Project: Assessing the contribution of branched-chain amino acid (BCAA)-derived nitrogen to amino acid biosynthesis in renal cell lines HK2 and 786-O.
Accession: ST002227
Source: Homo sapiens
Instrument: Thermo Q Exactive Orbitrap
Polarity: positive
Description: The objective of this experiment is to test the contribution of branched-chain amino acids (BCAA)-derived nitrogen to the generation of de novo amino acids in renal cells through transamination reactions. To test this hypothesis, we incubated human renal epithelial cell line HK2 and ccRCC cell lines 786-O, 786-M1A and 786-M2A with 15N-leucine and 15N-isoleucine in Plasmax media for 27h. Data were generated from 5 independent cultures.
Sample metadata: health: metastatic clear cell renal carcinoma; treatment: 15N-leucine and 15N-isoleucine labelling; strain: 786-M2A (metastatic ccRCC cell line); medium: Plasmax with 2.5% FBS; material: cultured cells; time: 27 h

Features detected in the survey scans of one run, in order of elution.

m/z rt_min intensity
160.133 7.46 3.6e5
162.066 7.46 2.1e5
89.071 7.46 1.7e5
331.010 7.46 9.0e4
100.112 7.48 1.1e6
98.984 7.48 6.1e5
170.096 7.48 1.5e5
220.177 7.48 1.3e5
99.055 7.50 2.6e5
270.957 7.50 2.3e5
540.445 7.50 1.6e5
132.065 7.50 1.6e5
109.076 7.50 1.3e5
272.954 7.50 1.2e5
292.034 7.50 1.1e5
162.087 7.52 4.1e5
162.058 7.52 2.0e5
158.081 7.52 2.0e5
157.097 7.52 1.9e5
111.116 7.54 1.2e6
88.075 7.54 6.5e5
408.367 7.54 1.9e5
82.052 7.54 1.5e5
117.091 7.54 1.2e5
556.439 7.54 1.1e5
442.070 7.54 8.6e4
172.096 7.56 3.2e5
222.169 7.56 1.8e5
128.107 7.56 1.6e5
116.075 7.56 1.1e5
483.407 7.56 1.0e5
261.120 7.58 1.1e6
84.044 7.58 1.1e6
144.101 7.58 7.6e5
240.141 7.58 7.1e5
98.984 7.58 6.9e5
276.195 7.58 6.1e5
204.122 7.58 2.3e5
350.325 7.58 2.2e5
260.221 7.58 1.9e5
306.180 7.58 1.6e5
160.096 7.58 1.4e5
139.050 7.58 1.4e5
300.201 7.58 1.4e5
118.074 7.58 1.1e5
304.299 7.58 1.1e5
220.169 7.58 1.1e5
247.226 7.58 1.0e5
158.096 7.58 9.8e4
133.098 7.58 8.9e4
204.086 7.60 3.7e5
302.146 7.60 1.7e5
113.059 7.60 1.0e5
98.983 7.63 6.0e5
125.090 7.63 2.1e5
228.122 7.63 1.2e5
147.022 7.63 1.0e5
221.138 7.63 8.7e4
256.165 7.65 2.3e5
327.157 7.67 1.6e5
138.066 7.67 1.5e5
180.101 7.67 1.2e5
205.083 7.67 9.7e4
241.154 7.69 1.0e6
232.190 7.69 2.8e5
298.096 7.69 2.3e5
390.283 7.69 1.4e5
383.216 7.69 1.1e5
309.041 7.69 9.0e4
313.175 7.71 2.8e5
247.078 7.73 7.3e5
342.201 7.73 3.9e5
276.065 7.73 3.0e5
432.067 7.73 1.7e5
264.158 7.73 1.5e5
148.034 7.73 9.0e4
246.094 7.75 2.8e5
198.185 7.75 2.1e5
430.070 7.75 2.0e5
304.085 7.75 9.4e4
380.336 7.77 2.0e5
145.097 7.77 1.8e5
392.286 7.77 1.2e5
80.049 7.77 1.2e5
225.122 7.77 9.7e4
104.067 7.77 8.4e4
117.067 7.80 7.2e5
424.361 7.80 2.2e5
416.154 7.80 8.3e4
102.127 7.82 3.8e5
165.113 7.82 1.6e5
193.133 7.82 1.4e5
614.481 7.82 1.1e5
220.070 7.82 1.0e5
105.067 7.82 9.0e4
332.184 7.84 3.9e5
405.198 7.84 2.4e5
275.257 7.84 1.2e5
129.127 7.84 9.5e4
156.101 7.84 9.2e4
